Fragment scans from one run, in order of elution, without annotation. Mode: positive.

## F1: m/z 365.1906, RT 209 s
strong (>30%): 365.194
medium (5-30%): 99.045 192.078 232.142 245.051 251.124 313.175 334.674 347.181 349.198

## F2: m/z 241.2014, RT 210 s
strong (>30%): 111.042 121.102 123.116 135.115 140.140 149.098 220.102 223.169 225.110 241.203

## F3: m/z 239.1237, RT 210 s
strong (>30%): 137.060 141.092 149.021 162.138 195.092 205.158 221.110 223.161 230.111 239.126

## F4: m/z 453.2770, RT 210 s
strong (>30%): 237.108 451.259 453.280
medium (5-30%): 225.110 241.103 249.146 265.085 393.222 433.216 451.182

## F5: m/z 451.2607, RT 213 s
strong (>30%): 451.264
medium (5-30%): 177.096 249.144 251.067 267.156 335.177 393.220 433.240 449.217 449.248

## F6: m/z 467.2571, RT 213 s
strong (>30%): 465.248 467.260
medium (5-30%): 139.041 247.110 251.123 267.153 290.150 309.176 465.205 465.305

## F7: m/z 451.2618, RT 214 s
strong (>30%): 449.216 451.261
medium (5-30%): 155.107 165.086 221.110 242.113 247.084 249.148 265.094 431.230

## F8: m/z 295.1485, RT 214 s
strong (>30%): 113.060 143.107 247.087 257.064 295.153
medium (5-30%): 114.063 127.076 133.107 209.116 259.162

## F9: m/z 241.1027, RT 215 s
strong (>30%): 241.105
medium (5-30%): 99.040 113.096 145.020 154.125 155.002 165.085 198.058 229.076 231.106

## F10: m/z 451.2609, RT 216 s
strong (>30%): 107.050 129.078 351.126 415.251 433.224 433.262 435.274 435.306 436.274 449.253

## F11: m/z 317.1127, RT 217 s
strong (>30%): 98.977 107.050 249.031 317.116
medium (5-30%): 115.039 189.127 244.169 260.098 291.039 309.043

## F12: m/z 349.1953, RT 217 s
strong (>30%): 349.200
medium (5-30%): 99.046 133.104 135.102 163.065 175.106 223.111 231.088 270.151 313.167

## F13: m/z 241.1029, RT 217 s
strong (>30%): 241.104
medium (5-30%): 105.067 109.102 123.079 135.078 174.999 199.077 223.132 225.139 233.130

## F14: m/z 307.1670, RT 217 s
strong (>30%): 107.049 123.116 133.102 159.082 173.095 187.113 203.189 232.172 245.155 307.169

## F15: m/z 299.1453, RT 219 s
strong (>30%): 211.078 281.149 299.147
medium (5-30%): 137.064 137.097 174.057 193.078 225.092 251.045 280.136

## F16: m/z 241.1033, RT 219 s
strong (>30%): 241.104
medium (5-30%): 97.103 109.020 141.087 141.118 147.034 201.161 210.099 211.079 222.151

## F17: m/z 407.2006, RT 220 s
strong (>30%): 251.125 407.202
medium (5-30%): 123.085 211.182 249.104 265.141 314.159 391.202 405.189 405.222

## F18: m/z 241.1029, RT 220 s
strong (>30%): 241.103
medium (5-30%): 93.070 99.047 151.057 165.131 170.049 181.127 184.087 188.094 223.141

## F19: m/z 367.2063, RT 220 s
strong (>30%): 95.089 99.045 107.085 123.078 365.192 367.207
medium (5-30%): 109.066 177.054 326.224 331.189

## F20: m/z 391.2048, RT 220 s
strong (>30%): 185.089 203.090 227.131 228.135 263.152 275.059 284.140 373.194 374.201 375.167

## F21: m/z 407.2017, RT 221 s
strong (>30%): 251.124 407.204
medium (5-30%): 125.096 252.132 261.076 293.137 309.164 373.207 405.184 405.223

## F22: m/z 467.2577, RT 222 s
strong (>30%): 465.248 467.265
medium (5-30%): 143.111 159.117 190.093 217.138 249.118 257.119 447.259 449.254

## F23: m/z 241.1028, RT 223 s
strong (>30%): 241.105
medium (5-30%): 99.050 127.083 164.081 181.116 210.105 220.099 223.128 223.176 239.133

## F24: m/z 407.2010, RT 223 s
strong (>30%): 407.205
medium (5-30%): 116.074 151.109 225.114 227.125 233.084 251.125 297.139 333.209 347.116

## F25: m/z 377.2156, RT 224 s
strong (>30%): 98.024 110.096 127.114 196.076 245.135 253.149 257.127 359.200 360.205 375.181

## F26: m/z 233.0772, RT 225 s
strong (>30%): 233.079
medium (5-30%): 82.073 123.083 153.064 155.113 201.093 210.097 215.064 217.133 223.104

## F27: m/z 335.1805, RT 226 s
strong (>30%): 335.182
medium (5-30%): 151.008 160.060 221.804 259.085 291.090 299.199 300.188 320.074 333.163

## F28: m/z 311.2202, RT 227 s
strong (>30%): 107.085 123.080 193.158 209.118 211.171 275.198 293.210 309.134 309.171 311.218

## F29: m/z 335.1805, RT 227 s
strong (>30%): 335.183
medium (5-30%): 85.040 227.093 234.076 269.121 279.094 295.124 317.210 318.199 333.172

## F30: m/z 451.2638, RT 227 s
strong (>30%): 449.252 451.266
medium (5-30%): 227.133 245.134 335.188 349.193 377.193 393.185 393.223 431.229

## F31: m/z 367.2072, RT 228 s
strong (>30%): 159.079 167.078 183.105 307.185 331.191 340.172 365.134 365.193 365.230 367.210

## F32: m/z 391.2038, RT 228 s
strong (>30%): 95.085 137.130 163.095 229.063 333.189 348.133 357.236 373.231 389.193 389.250

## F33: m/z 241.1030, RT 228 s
strong (>30%): 241.104
medium (5-30%): 99.081 121.097 125.064 139.053 183.086 212.089 221.103 223.102 229.084

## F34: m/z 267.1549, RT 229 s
strong (>30%): 267.155
medium (5-30%): 127.074 139.114 161.095 163.111 169.122 171.017 234.051 236.134 249.143

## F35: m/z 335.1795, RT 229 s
strong (>30%): 335.183
medium (5-30%): 151.077 162.999 167.071 192.025 228.088 272.118 287.176 317.110 317.230

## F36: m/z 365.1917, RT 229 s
strong (>30%): 363.186 365.196
medium (5-30%): 96.048 123.050 152.080 227.120 265.146 276.104 295.165 333.200

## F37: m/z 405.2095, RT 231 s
strong (>30%): 213.117 217.108 217.145 227.127 231.122 245.139 385.215 387.206 388.206
medium (5-30%): 196.098

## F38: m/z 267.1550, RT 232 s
strong (>30%): 105.069 221.110 245.104 249.143 267.157
medium (5-30%): 133.104 216.105 242.154 245.066 264.087

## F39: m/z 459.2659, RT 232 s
strong (>30%): 154.121 213.109 228.163 233.076 245.140 255.155 277.102 416.263 417.260 459.270

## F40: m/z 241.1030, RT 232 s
strong (>30%): 241.105
medium (5-30%): 99.076 157.087 195.140 196.095 220.084 222.086 225.111 226.083 231.081

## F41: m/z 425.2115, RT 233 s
strong (>30%): 425.215
medium (5-30%): 141.064 143.115 173.134 209.074 225.108 255.173 265.104 423.203 423.238

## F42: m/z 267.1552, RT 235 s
strong (>30%): 267.157
medium (5-30%): 97.105 99.043 153.059 202.143 227.058 233.150 249.187 251.165 257.092

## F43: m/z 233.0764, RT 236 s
strong (>30%): 233.078
medium (5-30%): 113.098 113.962 132.054 170.076 217.107 228.967 229.027 229.996

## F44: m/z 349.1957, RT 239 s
strong (>30%): 349.199
medium (5-30%): 95.087 125.093 149.142 175.075 190.071 266.153 296.206 341.687 347.184

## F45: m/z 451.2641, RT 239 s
strong (>30%): 451.266
medium (5-30%): 85.068 245.132 265.141 294.228 335.180 393.225 431.254 433.261 449.251

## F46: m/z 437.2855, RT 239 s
strong (>30%): 435.240 435.273 437.289
medium (5-30%): 135.087 221.075 251.163 319.174 327.247 389.200 417.266

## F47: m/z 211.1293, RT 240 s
strong (>30%): 95.050 95.085 99.044 105.032 105.070 109.104 131.070 135.129 149.058 167.069

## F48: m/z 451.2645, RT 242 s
strong (>30%): 335.182 451.268
medium (5-30%): 159.081 251.131 261.107 301.103 391.219 393.231 431.261 449.252

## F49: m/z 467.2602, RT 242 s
strong (>30%): 467.264
medium (5-30%): 163.077 251.124 261.111 287.089 313.169 317.100 380.186 462.672 465.253

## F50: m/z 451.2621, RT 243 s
strong (>30%): 209.077 335.183 449.255 451.267
medium (5-30%): 227.122 243.060 265.106 267.119 393.226 449.209

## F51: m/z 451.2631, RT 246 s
strong (>30%): 451.267
medium (5-30%): 251.126 291.158 309.168 335.190 375.218 393.214 433.248 449.205 449.250

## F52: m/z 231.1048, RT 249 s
strong (>30%): 107.052 132.127 177.206 180.078 205.046 209.052 213.135 215.128 222.101 231.107

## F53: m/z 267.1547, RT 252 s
strong (>30%): 267.157
medium (5-30%): 95.048 149.098 155.130 160.045 170.011 190.104 249.145 251.130 251.162

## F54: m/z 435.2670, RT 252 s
strong (>30%): 435.270
medium (5-30%): 138.055 206.083 291.192 359.226 378.221 379.193 416.260 417.256 433.254

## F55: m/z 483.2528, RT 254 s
strong (>30%): 268.169 481.271 483.255
medium (5-30%): 167.063 168.103 215.096 318.668 322.133 385.202 463.222

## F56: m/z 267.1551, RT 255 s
strong (>30%): 267.157
medium (5-30%): 121.131 123.116 133.109 143.105 169.124 175.110 207.142 249.142 259.124

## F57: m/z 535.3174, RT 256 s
strong (>30%): 533.282 533.307 533.339 535.323
medium (5-30%): 167.075 275.165 281.187 421.256 519.306 533.347

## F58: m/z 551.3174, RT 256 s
strong (>30%): 184.073 549.301 551.319
medium (5-30%): 246.144 249.150 325.161 333.166 335.190 337.191 351.214

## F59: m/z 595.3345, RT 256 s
strong (>30%): 189.117 351.187 379.186 379.200 381.189 451.186 592.333 593.328 595.338
medium (5-30%): 315.106

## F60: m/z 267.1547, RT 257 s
strong (>30%): 267.157
medium (5-30%): 93.070 98.071 135.122 160.058 163.103 221.122 227.097 249.116 262.172

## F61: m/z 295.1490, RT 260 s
strong (>30%): 123.039 139.077 151.075 208.006 210.065 223.087 263.079 277.112 277.178 278.151

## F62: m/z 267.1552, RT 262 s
strong (>30%): 267.158
medium (5-30%): 95.087 137.097 159.115 171.091 220.096 247.095 249.142 249.228 257.121

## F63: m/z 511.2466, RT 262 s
strong (>30%): 511.250
medium (5-30%): 99.080 251.130 267.120 267.157 323.156 326.753 491.308 509.238 509.277

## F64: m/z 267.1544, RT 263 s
strong (>30%): 267.155
medium (5-30%): 137.095 165.065 171.119 175.086 206.051 231.151 232.929 250.159 255.116

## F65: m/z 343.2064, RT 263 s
strong (>30%): 343.208
medium (5-30%): 97.064 115.080 139.072 173.023 192.078 222.115 291.195 323.192 324.195

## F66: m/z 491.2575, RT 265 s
strong (>30%): 491.259
medium (5-30%): 125.098 153.092 189.112 227.122 245.138 249.114 261.103 335.179 489.243

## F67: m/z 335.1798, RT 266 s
strong (>30%): 255.167 290.221 310.095 315.155 333.204 335.180
medium (5-30%): 93.072 127.114 258.204 307.160

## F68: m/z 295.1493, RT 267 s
strong (>30%): 295.152
medium (5-30%): 124.044 173.097 188.083 203.126 209.153 223.131 239.084 257.136 277.179

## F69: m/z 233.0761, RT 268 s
strong (>30%): 233.079
medium (5-30%): 95.089 109.064 151.109 164.081 195.090 199.146 216.134 221.092 224.108

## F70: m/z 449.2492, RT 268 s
strong (>30%): 193.121 209.118 236.152 261.095 311.152 351.212 438.731 447.232 447.283 449.252

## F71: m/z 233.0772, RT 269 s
strong (>30%): 233.078
medium (5-30%): 107.070 169.013 170.960 187.076 202.083 215.207 223.105 223.125 224.078

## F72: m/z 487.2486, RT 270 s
strong (>30%): 227.127 245.140 469.238 470.243
medium (5-30%): 209.117 213.018 228.143 233.117 261.079 318.132

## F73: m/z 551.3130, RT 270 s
strong (>30%): 549.308 549.366 551.321
medium (5-30%): 241.102 335.167 349.191 377.188 435.237 491.299 533.302

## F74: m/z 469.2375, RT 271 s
strong (>30%): 469.241
medium (5-30%): 211.092 242.139 265.103 267.119 423.197 432.501 467.233 467.241 467.262

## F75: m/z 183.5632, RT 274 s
strong (>30%): 124.991 143.001 163.029 172.055 181.038 181.064
medium (5-30%): 100.986 145.010 173.063 180.021

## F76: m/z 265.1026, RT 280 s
strong (>30%): 265.105
medium (5-30%): 95.046 109.062 139.072 167.110 191.074 202.117 209.052 247.082
weak (<5%): 248.176

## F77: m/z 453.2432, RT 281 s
strong (>30%): 453.246
medium (5-30%): 123.045 135.078 167.105 209.084 227.132 257.054 307.178 419.242 451.266

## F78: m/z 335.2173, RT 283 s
strong (>30%): 115.074 335.216
medium (5-30%): 229.151 252.110 272.099 301.095 326.135 328.148 333.159 333.204

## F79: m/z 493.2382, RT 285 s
strong (>30%): 493.241
medium (5-30%): 121.098 219.184 291.155 381.222 439.386 454.352 490.256 491.259 491.295

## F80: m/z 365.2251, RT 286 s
strong (>30%): 365.226
medium (5-30%): 93.074 109.097 144.045 239.052 256.109 256.132 289.089 291.193 363.158

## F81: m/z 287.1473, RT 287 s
strong (>30%): 113.060
medium (5-30%): 95.083 113.121 123.078 165.129 191.110 240.234 241.238 269.091 281.070

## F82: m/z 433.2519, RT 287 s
strong (>30%): 433.253
medium (5-30%): 133.067 149.098 226.057 243.101 269.153 279.153 335.187 396.176 431.239

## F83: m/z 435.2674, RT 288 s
strong (>30%): 433.260 435.271
medium (5-30%): 215.133 227.135 243.076 251.181 259.088 355.143 396.684 433.188

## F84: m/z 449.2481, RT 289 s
strong (>30%): 233.119 447.236 447.306 449.250
medium (5-30%): 123.042 195.137 203.146 254.079 403.180 415.220

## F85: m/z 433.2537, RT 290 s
strong (>30%): 433.258
medium (5-30%): 151.077 163.080 178.052 189.106 215.110 245.145 301.148 417.269 431.232

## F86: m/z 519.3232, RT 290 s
strong (>30%): 517.315 519.324
medium (5-30%): 213.120 227.129 269.135 277.181 280.274 362.237 405.221 501.305

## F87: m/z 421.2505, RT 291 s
strong (>30%): 107.089 153.054 155.106 218.041 245.170 273.187 275.086 333.191 419.240 419.274

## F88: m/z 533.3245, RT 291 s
strong (>30%): 201.054 291.160 335.186 345.200 353.246 355.204 374.223 387.242 515.316 531.295

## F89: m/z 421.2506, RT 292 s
strong (>30%): 171.096 190.044 194.071 236.168 245.148 283.155 301.090 385.211 413.753 419.242

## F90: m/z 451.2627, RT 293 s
strong (>30%): 207.134 235.113 388.215 449.246 451.264
medium (5-30%): 305.157 306.163 327.190 409.741 443.274

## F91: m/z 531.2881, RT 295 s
strong (>30%): 277.140
medium (5-30%): 111.069 227.126 278.143 384.198 406.272 515.294 529.286 529.300 531.290

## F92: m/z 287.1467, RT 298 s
strong (>30%): 113.058
medium (5-30%): 127.076 137.057 152.936 171.044 174.078 179.037 201.051 269.212 279.187

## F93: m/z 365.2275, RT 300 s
strong (>30%): 110.069 202.131 215.076 227.126 243.125 363.207 365.228
medium (5-30%): 115.082 180.067 219.069

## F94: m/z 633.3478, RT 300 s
strong (>30%): 227.128 245.140 315.198 333.162 397.221 399.232 415.228 445.243 569.332 631.349

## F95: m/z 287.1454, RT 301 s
strong (>30%): 113.059 279.151
medium (5-30%): 131.106 135.044 150.117 173.058 201.051 202.055 227.088 252.148

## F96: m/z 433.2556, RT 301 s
strong (>30%): 249.165 433.258
medium (5-30%): 97.101 251.143 262.139 276.118 279.157 284.157 399.665 415.268

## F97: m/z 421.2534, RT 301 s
strong (>30%): 419.273 421.256
medium (5-30%): 139.110 259.098 266.140 267.145 290.140 320.192 404.320 419.232

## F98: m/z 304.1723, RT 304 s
strong (>30%): 113.059
medium (5-30%): 93.068 98.067 114.063 129.073 131.083 276.177 277.118 280.143 286.134

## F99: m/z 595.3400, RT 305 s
strong (>30%): 407.237 593.331 595.342
medium (5-30%): 123.083 205.086 229.087 273.164 309.137 335.228 586.288

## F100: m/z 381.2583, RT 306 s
strong (>30%): 379.251 381.263
medium (5-30%): 172.118 204.121 219.051 281.114 341.061 353.179 374.699 379.347

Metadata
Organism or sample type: Homo sapiens
MS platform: maXis
Sample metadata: time: Week 4; method: reverse phase C18, positive ESI, Maxis Impact II; material: skin swab, upper back; clinical group: healthy
Project: Lululemon clothes study
Accession: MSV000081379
